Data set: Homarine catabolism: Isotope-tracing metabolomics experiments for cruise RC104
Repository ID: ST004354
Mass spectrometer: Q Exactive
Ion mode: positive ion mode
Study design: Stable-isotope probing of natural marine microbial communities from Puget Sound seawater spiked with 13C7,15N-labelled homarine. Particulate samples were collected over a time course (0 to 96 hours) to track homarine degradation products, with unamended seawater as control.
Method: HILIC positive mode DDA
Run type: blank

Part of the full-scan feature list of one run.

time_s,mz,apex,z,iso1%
1068,355.3679,5.3e3,-,-
1068,145.9343,5.0e3,-,-
1068,268.1542,4.7e3,-,-
1070,110.0603,5.8e3,-,-
1071,256.9755,1.5e4,-,-
1071,174.9470,6.3e3,-,-
1071,128.1070,5.7e3,-,-
1071,142.1464,5.5e3,-,-
1073,368.8663,5.5e3,-,-
1073,215.1455,5.2e3,-,-
1074,182.0315,6.3e3,-,-
1074,229.0721,5.2e3,-,-
1075,345.9156,9.4e3,-,-
1075,183.0284,7.4e3,-,-
1075,102.0223,5.8e3,-,-
1075,363.8844,5.1e3,-,-
1075,409.8804,5.1e3,-,-
1075,190.0498,5.0e3,-,-
1077,325.9602,6.5e3,-,-
1077,126.0663,5.5e3,-,-
1077,237.9872,5.5e3,-,-
1077,109.0763,5.2e3,-,-
1078,242.9103,6.6e3,-,-
1078,244.1905,6.1e3,-,-
1080,337.8781,6.8e3,-,-
1080,262.9094,5.9e3,-,-
1080,141.9766,5.1e3,-,-
1081,163.0753,8.0e3,-,-
1081,361.8930,8.0e3,-,-
1081,160.1808,5.7e3,-,-
1081,213.2815,5.2e3,-,-
1081,378.9047,5.2e3,-,-
1083,106.0529,7.7e3,-,-
1083,134.0964,5.7e3,-,-
1084,223.0501,8.4e3,-,-
1084,160.9013,6.0e3,-,-
1084,172.0967,5.7e3,-,-
1084,412.8298,5.5e3,-,-
1084,420.3314,5.1e3,-,-
1086,99.0920,5.9e3,-,-
1086,179.1623,5.0e3,-,-
1086,536.1646,4.9e3,-,-
1087,208.1696,7.1e3,-,-
1087,132.1019,6.8e3,-,-
1087,425.8577,5.2e3,-,-
1087,245.0197,5.1e3,-,-
1089,173.2012,7.7e3,-,-
1089,450.9067,7.1e3,-,-
1089,217.9500,5.6e3,-,-
1090,149.0597,5.1e3,-,-
1090,233.9803,5.0e3,-,-
1090,101.0255,4.9e3,-,-
1091,116.1265,1.1e4,-,-
1091,153.0506,9.1e3,-,-
1091,151.0964,7.2e3,-,-
1091,204.9589,5.1e3,-,-
1093,98.0968,3.2e4,-,-
1093,355.3678,6.5e3,-,-
1093,297.9479,5.6e3,-,-
1093,168.1575,5.3e3,-,-
1093,255.9621,4.9e3,-,-
1094,123.0489,4.9e3,-,-
1096,141.0138,1.7e4,-,-
1096,268.1540,4.8e3,-,-
1097,166.0498,7.4e3,-,-
1097,156.9454,5.5e3,-,-
1099,218.8953,3.1e4,-,-
1099,262.9467,5.6e3,-,-
1099,234.1334,4.9e3,-,-
1100,156.0767,3.3e4,-,-
1100,213.2814,4.8e3,-,-
1101,101.0794,5.6e3,-,-
1101,226.0530,5.2e3,-,-
1101,124.0969,5.1e3,-,-
1101,160.1807,4.9e3,-,-
1103,166.0710,7.1e3,-,-
1103,146.9255,5.6e3,-,-
1103,163.0294,5.0e3,-,-
1103,332.2793,4.8e3,-,-
1104,273.2533,1.7e4,-,-
1104,103.0506,7.2e3,-,-
1104,175.1229,6.3e3,-,-
1104,335.9067,5.9e3,-,-
1106,245.0198,5.4e3,-,-
1107,261.9459,3.8e4,-,-
1107,247.1651,2.0e4,-,-
1107,112.0872,7.0e3,-,-
1107,75.0941,6.0e3,-,-
1107,198.0117,5.9e3,-,-
1107,108.0559,5.4e3,-,-
1109,105.0426,2.6e4,-,-
1109,165.0639,8.8e3,-,-
1109,288.9241,6.2e3,-,-
1109,141.0220,5.5e3,-,-
1110,277.9235,1.5e4,-,-
1110,375.1158,1.1e4,-,-
1110,324.2166,7.7e3,-,-
1110,99.0920,7.6e3,-,-
1110,492.3233,7.1e3,-,-
1110,255.9534,6.7e3,-,-
1112,236.0739,1.5e4,-,-
1112,99.5315,7.7e3,-,-
1112,317.0778,6.9e3,-,-
1112,141.1133,6.2e3,-,-
1112,160.9013,5.8e3,-,-
1112,88.0220,5.4e3,-,-
1112,160.1808,4.8e3,-,-
1113,136.9462,9.3e3,-,-
1113,181.1626,8.6e3,-,-
1113,347.8924,8.5e3,-,-
1113,150.0266,7.4e3,-,-
1113,320.9107,6.9e3,-,-
1114,106.9719,1.5e4,-,-
1114,327.9175,1.3e4,-,-
1114,358.2009,1.0e4,-,-
1114,521.3581,6.8e3,-,-
1114,412.8299,6.0e3,-,-
1114,147.0077,5.5e3,-,-
1116,147.1127,2.7e4,-,-
1116,125.0710,1.6e4,-,-
1116,384.4025,9.3e3,-,-
1116,211.1076,8.3e3,-,-
1116,218.9840,7.0e3,-,-
1116,325.9602,6.5e3,-,-
1116,190.0498,6.1e3,-,-
1116,141.9767,5.6e3,-,-
1117,96.0529,8.5e3,-,-
1117,208.1907,5.1e3,-,-
1119,237.0007,2.0e4,-,-
1119,84.0813,1.8e4,-,-
1119,142.1226,8.9e3,-,-
1119,117.1024,7.1e3,-,-
1119,179.0636,7.0e3,-,-
1119,167.0127,6.7e3,-,-
1119,142.1464,6.4e3,-,-
1119,222.1123,6.0e3,-,-
1120,130.0863,2.2e4,-,-
1120,114.1154,1.8e4,-,-
1120,166.0144,8.0e3,-,-
1120,399.0270,6.9e3,-,-
1120,183.0284,6.8e3,-,-
1120,144.1018,6.7e3,-,-
1120,195.1222,6.1e3,-,-
1120,378.9050,5.8e3,-,-
1122,243.2066,8.9e3,-,-
1122,125.0822,6.3e3,-,-
1123,244.1906,7.0e3,-,-
1123,83.0562,6.7e3,-,-
1123,142.0862,6.3e3,-,-
1123,240.1421,5.7e3,-,-
1124,305.9355,1.2e4,-,-
1124,137.9803,9.6e3,-,-
1124,88.0877,8.0e3,-,-
1124,248.9405,7.5e3,-,-
1124,368.8664,7.4e3,-,-
1124,374.8832,6.2e3,-,-
1124,106.0529,6.1e3,-,-
1124,152.1280,5.8e3,-,-
1124,74.1012,5.8e3,-,-
1124,256.1653,5.5e3,-,-
1124,171.1379,5.4e3,-,-
1126,436.3417,8.1e3,-,-
1126,102.0665,6.9e3,-,-
1127,383.3992,3.2e4,-,-
1127,184.0373,9.0e3,-,-
1127,87.0558,8.5e3,-,-
1127,337.8782,7.0e3,-,-
1127,146.0367,5.1e3,-,-
1129,225.0293,8.3e3,-,-
1129,305.9401,7.6e3,-,-
1129,217.9501,6.1e3,-,-
1129,261.9127,5.8e3,-,-
1129,262.9094,5.7e3,-,-
1130,343.8952,1.6e4,-,-
1130,136.9708,1.4e4,-,-
1130,219.9294,1.1e4,-,-
1130,128.0707,9.1e3,-,-
1130,182.0315,7.6e3,-,-
1130,420.3314,5.1e3,-,-
1130,187.1263,4.9e3,-,-
1132,109.1015,7.7e3,-,-
1132,318.8425,6.5e3,-,-
1132,346.8584,5.6e3,-,-
1132,142.1464,5.4e3,-,-
1132,88.0892,5.3e3,-,-
1133,163.0327,2.7e4,-,-
1133,264.9335,6.2e3,-,-
1135,214.0696,1.3e4,-,-
1135,202.9970,6.3e3,-,-
1135,149.0597,5.2e3,-,-
1135,340.9036,5.1e3,-,-
1136,226.0530,6.6e3,-,-
1136,96.0561,6.3e3,-,-
1136,220.8873,5.0e3,-,-
1138,318.1118,1.8e4,-,-
1138,123.0488,7.4e3,-,-
1138,184.9199,6.8e3,-,-
1138,245.0197,6.7e3,-,-
1138,263.9434,6.4e3,-,-
1138,155.1065,5.7e3,-,-
